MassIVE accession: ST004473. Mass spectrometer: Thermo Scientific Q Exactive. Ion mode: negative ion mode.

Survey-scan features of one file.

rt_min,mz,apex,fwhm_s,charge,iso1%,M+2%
17.25,495.947,2.9e5,11,-,-,-
17.25,98.975,2.8e5,5,-,-,-
17.25,674.951,2.5e5,11,-,-,-
17.25,213.086,1.8e5,4,-,-,-
17.25,265.075,1.8e5,4,-,-,-
17.25,454.945,1.8e5,10,-,-,-
17.25,203.033,1.5e5,7,-,-,-
17.26,577.950,3.7e5,13,-,-,-
17.26,688.946,3.0e5,17,-,-,-
17.26,442.965,2.7e5,17,-,-,-
17.26,180.041,2.6e5,16,-,-,-
17.26,512.958,2.5e5,6,-,-,-
17.26,794.966,2.2e5,13,-,-,-
17.26,682.938,2.1e5,5,-,-,-
17.26,729.946,2.1e5,5,-,-,-
17.26,236.065,1.8e5,11,-,-,-
17.26,137.028,1.8e5,6,-,-,-
17.26,563.957,1.8e5,3,-,-,-
17.26,745.921,1.5e5,5,-,-,-
17.26,811.951,1.4e5,4,-,-,-
17.27,614.958,2.5e5,12,-,-,-
17.27,615.953,1.6e5,11,-,-,-
17.27,521.967,1.6e5,6,-,-,-
17.27,504.996,1.4e5,6,-,-,-
17.27,574.458,1.2e5,5,-,-,-
17.28,664.984,4.1e5,3,-,-,-
17.28,263.148,2.5e5,3,-,-,-
17.28,589.931,1.3e5,6,-,-,-
17.29,553.960,3.0e5,11,-,-,-
17.29,528.932,2.4e5,11,-,-,-
17.29,469.351,2.3e5,4,-,-,-
17.29,595.462,1.9e5,12,-,-,-
17.29,696.960,1.9e5,8,-,-,-
17.29,744.912,1.9e5,13,-,-,-
17.29,591.972,1.9e5,13,-,-,-
17.29,245.997,1.5e5,6,-,-,-
17.29,155.032,1.3e5,22,-,-,-
17.30,331.000,3.7e5,18,-,-,-
17.30,587.964,2.9e5,10,-,-,-
17.30,647.944,2.8e5,6,-,-,-
17.30,262.876,2.7e5,22,-,-,-
17.30,121.014,2.4e5,6,-,-,-
17.30,565.940,2.2e5,7,-,-,-
17.30,734.440,2.1e5,4,-,-,-
17.30,197.049,2.0e5,8,-,-,-
17.30,225.995,2.0e5,13,-,-,-
17.30,340.990,1.7e5,20,-,-,-
17.30,722.949,1.4e5,4,-,-,-
17.30,495.006,1.4e5,6,-,-,-
17.31,558.455,2.9e5,10,-,-,-
17.31,645.959,2.7e5,5,-,-,-
17.31,918.980,2.6e5,22,-,-,-
17.31,677.466,2.5e5,6,-,-,-
17.31,396.972,2.1e5,10,-,-,-
17.31,860.938,2.1e5,9,-,-,-
17.31,826.914,2.0e5,6,-,-,-
17.31,517.452,1.9e5,6,-,-,-
17.31,226.028,1.4e5,5,-,-,-
17.31,673.975,1.4e5,16,-,-,-
17.31,590.942,1.2e5,8,-,-,-
17.32,594.961,3.9e5,15,-,-,-
17.32,210.000,2.2e5,10,-,-,-
17.32,741.982,2.1e5,5,-,-,-
17.32,655.960,2.1e5,8,-,-,-
17.32,782.957,2.0e5,3,-,-,-
17.32,546.962,2.0e5,4,-,-,-
17.32,623.983,3.4e5,14,-,-,-
17.32,729.947,2.2e5,5,-,-,-
17.32,582.968,2.1e5,3,-,-,-
17.32,660.455,1.6e5,5,-,-,-
17.32,447.967,1.6e5,7,-,-,-
17.32,411.254,1.3e5,27,-,-,-
17.33,897.946,3.7e5,7,-,-,-
17.33,741.956,3.4e5,13,1,67,-
17.33,669.967,3.4e5,15,-,-,-
17.33,610.936,3.3e5,12,-,-,-
17.33,346.011,3.0e5,22,-,-,-
17.33,799.969,2.5e5,7,-,-,-
17.33,604.958,1.7e5,8,-,-,-
17.34,471.985,3.9e5,8,-,-,-
17.34,413.003,2.5e5,18,-,-,-
17.34,886.961,1.8e5,3,-,-,-
17.35,525.469,3.2e5,14,-,-,-
17.35,344.813,3.1e5,12,-,-,-
17.35,534.983,2.6e5,6,-,-,-
17.35,857.445,2.4e5,15,-,-,-
17.36,692.939,4.3e5,8,-,-,-
17.36,582.981,4.0e5,6,-,-,-
17.36,804.956,2.8e5,4,-,-,-
17.36,714.956,2.8e5,14,-,-,-
17.36,248.997,2.7e5,11,-,-,-
17.36,124.002,2.6e5,16,-,-,-
17.36,687.020,2.2e5,3,-,-,-
17.36,410.003,2.0e5,8,-,-,-
17.36,120.020,1.9e5,16,-,-,-
17.37,599.958,3.8e5,25,-,-,-
17.37,770.978,3.7e5,8,-,-,-
17.37,692.974,3.3e5,17,-,-,-
17.37,730.477,3.0e5,5,-,-,-
17.37,561.976,2.8e5,21,-,-,-
17.37,816.444,2.7e5,11,-,-,-
17.37,263.149,2.5e5,15,-,-,-
17.37,813.016,2.5e5,10,-,-,-
17.37,636.019,2.4e5,7,-,-,-
17.37,824.962,2.2e5,10,-,-,-
17.37,674.951,2.0e5,4,-,-,-
17.37,480.968,2.0e5,7,-,-,-
17.37,510.017,2.0e5,20,-,-,-
17.37,764.941,2.0e5,10,-,-,-
17.37,427.300,1.7e5,13,-,-,-
17.38,722.950,3.5e5,4,-,-,-
17.38,717.967,3.3e5,7,-,-,-
17.38,389.006,2.8e5,14,-,-,-
17.38,492.007,1.9e5,8,-,-,-
17.38,141.053,1.4e5,4,-,-,-
17.39,942.998,2.8e5,11,-,-,-
17.39,659.980,2.5e5,9,-,-,-
17.39,534.995,2.3e5,13,-,-,-
17.39,328.001,1.4e5,4,-,-,-
17.39,726.977,1.3e5,8,-,-,-
17.39,305.083,8.4e4,6,-,-,-
17.40,562.971,3.7e5,7,-,-,-
17.40,599.456,3.3e5,8,-,-,-
17.40,619.020,2.8e5,7,-,-,-
17.40,905.010,2.4e5,13,-,-,-
17.40,642.982,2.2e5,6,-,-,-
17.40,796.959,2.2e5,6,-,-,-
17.40,82.003,2.1e5,3,-,-,-
17.40,365.964,2.0e5,6,-,-,-
17.40,451.990,1.9e5,5,-,-,-
17.40,665.485,1.9e5,4,-,-,-
17.40,650.014,1.9e5,7,-,-,-
17.40,374.014,1.7e5,6,-,-,-
17.40,87.009,9.2e4,4,-,-,-
17.40,74.024,7.9e4,6,-,-,-
17.41,815.943,4.3e5,18,-,-,-
17.41,513.488,4.2e5,7,-,-,-
17.41,141.041,3.6e5,10,-,-,-
17.41,128.005,3.3e5,30,-,-,-
17.41,345.220,3.1e5,14,-,-,-
17.41,746.987,2.8e5,4,-,-,-
17.41,140.910,1.6e5,17,-,-,-
17.42,868.925,3.9e5,8,-,-,-
17.42,602.977,3.4e5,8,-,-,-
17.42,568.010,2.6e5,12,-,-,-
17.42,521.969,2.5e5,8,-,-,-
17.42,939.448,2.3e5,4,-,-,-
17.42,942.940,2.0e5,6,-,-,-
17.42,103.040,1.6e5,6,-,-,-
17.43,733.940,4.4e5,20,2,47,-
17.43,645.518,4.3e5,11,-,-,-
17.43,782.957,4.0e5,2,-,-,-
17.43,799.046,2.9e5,8,-,-,-
17.43,715.982,2.3e5,5,-,-,-
17.43,478.975,1.9e5,16,-,-,-
17.43,495.006,1.9e5,3,-,-,-
17.43,487.001,1.9e5,4,-,-,-
17.43,660.455,1.8e5,3,-,-,-
17.43,426.737,1.6e5,22,-,-,-
17.44,224.015,3.4e5,18,-,-,-
17.44,225.027,3.1e5,7,-,-,-
17.44,374.006,2.1e5,8,-,-,-
17.44,203.033,1.8e5,10,-,-,-
17.44,826.914,1.8e5,4,-,-,-
17.44,573.956,9.0e4,3,-,-,-
17.45,874.987,3.1e5,8,-,-,-
17.45,779.960,2.3e5,4,-,-,-
17.45,141.194,2.1e5,10,-,-,-
17.45,472.037,2.0e5,15,-,-,-
17.45,283.961,1.6e5,5,-,-,-
17.46,927.467,4.3e5,10,2,119,-
17.46,604.516,3.1e5,7,-,-,-
17.46,823.958,2.8e5,7,-,-,-
17.46,404.003,2.6e5,10,-,-,-
17.46,575.434,9.4e4,5,-,-,-
17.47,950.929,3.8e5,3,-,-,-
17.47,344.810,3.7e5,19,-,-,-
17.47,676.965,3.4e5,22,-,-,-
17.47,563.013,3.1e5,8,-,-,-
17.47,575.986,2.8e5,6,-,-,-
17.47,428.014,2.7e5,8,-,-,-
17.47,758.968,2.7e5,18,-,-,-
17.47,717.996,2.5e5,7,-,-,-
17.47,823.983,2.0e5,6,-,-,-
17.47,674.981,1.9e5,10,-,-,-
17.47,226.028,1.9e5,7,-,-,-
17.47,621.998,1.8e5,3,-,-,-
17.47,135.045,1.8e5,5,-,-,-
17.47,171.027,1.6e5,19,-,-,-
17.47,305.856,1.0e5,15,-,-,-
17.47,955.988,4.1e5,7,2,67,-
17.47,673.028,3.9e5,15,-,-,-
17.47,891.025,3.9e5,6,-,-,-
17.47,717.019,3.8e5,13,-,-,-
17.47,493.492,3.4e5,6,-,-,-
17.47,944.508,3.1e5,10,-,-,-
17.47,550.621,2.9e5,4,-,-,-
17.47,811.978,2.8e5,4,-,-,-
17.47,763.951,2.7e5,13,-,-,-
17.47,82.003,2.3e5,3,-,-,-
